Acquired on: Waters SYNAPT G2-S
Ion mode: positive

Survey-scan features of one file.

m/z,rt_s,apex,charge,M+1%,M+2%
107.0856,25,1.1e3,-,-,-
319.1924,25,1.1e3,-,-,-
551.3702,25,1.0e3,-,-,-
593.4386,25,8.6e2,-,-,-
663.4510,26,4.1e4,1,44,11
401.1427,26,1.6e4,1,24,18
615.3356,26,1.2e4,1,39,27
607.3886,26,9.0e3,1,47,-
701.4067,26,8.5e3,1,49,22
531.4059,26,5.5e3,1,34,-
297.2567,26,4.4e3,1,28,-
551.3263,26,3.2e3,1,44,-
135.1166,26,2.5e3,-,-,-
261.2570,26,2.3e3,-,-,-
285.2567,26,2.3e3,-,-,-
203.1790,26,2.0e3,-,-,-
215.1796,26,1.9e3,-,-,-
615.4945,26,1.9e3,-,-,-
617.5105,26,1.8e3,-,-,-
409.3816,26,1.7e3,-,-,-
285.0936,26,1.7e3,-,-,-
247.2415,26,1.5e3,-,-,-
442.1690,26,1.5e3,-,-,-
478.1890,26,1.4e3,-,-,-
271.2415,26,1.4e3,-,-,-
673.5005,26,1.4e3,-,-,-
509.3612,26,1.4e3,-,-,-
287.2725,26,1.3e3,-,-,-
351.2025,26,1.2e3,-,-,-
396.2081,26,1.0e3,-,-,-
703.5018,26,1.0e3,-,-,-
599.5031,26,8.6e2,-,-,-
273.2560,26,8.3e2,-,-,-
397.3816,27,1.9e5,1,32,5
395.3659,27,5.9e4,1,33,-
685.4333,27,8.4e3,1,50,15
542.3706,27,5.7e3,2,78,-
255.2100,27,3.8e3,-,-,-
147.1167,27,3.3e3,-,-,-
495.2644,27,3.1e3,1,41,-
